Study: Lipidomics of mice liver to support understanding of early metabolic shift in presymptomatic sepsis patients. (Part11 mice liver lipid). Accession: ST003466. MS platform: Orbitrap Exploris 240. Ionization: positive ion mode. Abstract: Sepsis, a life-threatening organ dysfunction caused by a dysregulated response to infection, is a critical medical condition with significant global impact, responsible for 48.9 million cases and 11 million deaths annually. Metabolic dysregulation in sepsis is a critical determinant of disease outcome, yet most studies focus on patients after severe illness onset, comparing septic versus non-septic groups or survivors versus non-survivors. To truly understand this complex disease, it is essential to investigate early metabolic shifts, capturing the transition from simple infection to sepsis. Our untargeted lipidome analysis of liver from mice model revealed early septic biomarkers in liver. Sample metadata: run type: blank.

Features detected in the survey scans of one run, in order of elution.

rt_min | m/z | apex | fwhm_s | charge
15.53 | 991.734 | 5.3e4 | 14 | -
15.53 | 436.400 | 4.7e4 | 27 | -
15.53 | 229.180 | 4.6e4 | 31 | -
15.54 | 735.538 | 6.8e4 | 16 | -
15.54 | 818.594 | 6.4e4 | 21 | -
15.54 | 856.724 | 5.7e4 | 13 | -
15.54 | 760.551 | 5.4e4 | 11 | -
15.55 | 769.897 | 6.1e4 | 9 | -
15.56 | 861.679 | 4.9e4 | 13 | -
15.56 | 590.551 | 4.6e4 | 6 | -
15.58 | 755.553 | 6.3e4 | 11 | -
15.58 | 952.704 | 6.0e4 | 6 | -
15.58 | 585.443 | 5.9e4 | 16 | -
15.58 | 728.535 | 5.6e4 | 9 | -
15.58 | 745.657 | 5.1e4 | 7 | -
15.58 | 772.233 | 5.0e4 | 5 | -
15.58 | 877.649 | 4.9e4 | 13 | 1
15.59 | 718.530 | 6.1e4 | 7 | -
15.59 | 746.561 | 5.7e4 | 28 | -
15.59 | 914.678 | 5.4e4 | 21 | -
15.59 | 1014.753 | 4.6e4 | 5 | -
15.60 | 934.880 | 1.5e5 | 8 | 1
15.60 | 792.574 | 7.1e4 | 6 | -
15.60 | 312.363 | 5.8e4 | 45 | -
15.60 | 898.667 | 5.6e4 | 9 | -
15.60 | 601.374 | 5.3e4 | 9 | -
15.60 | 936.823 | 5.1e4 | 5 | -
15.60 | 855.971 | 5.0e4 | 13 | -
15.60 | 909.555 | 4.9e4 | 15 | -
15.61 | 700.520 | 4.6e4 | 11 | -
15.62 | 1068.349 | 1.1e5 | 5 | 1
15.62 | 766.563 | 5.9e4 | 7 | -
15.62 | 833.606 | 4.8e4 | 7 | -
15.62 | 603.453 | 4.7e4 | 13 | -
15.62 | 643.819 | 4.6e4 | 11 | -
15.63 | 762.563 | 6.6e4 | 7 | -
15.64 | 1259.399 | 1.5e5 | 4 | 1
15.64 | 1258.398 | 1.1e5 | 4 | -
15.64 | 1244.361 | 1.1e5 | 4 | 1
15.64 | 786.576 | 7.3e4 | 13 | -
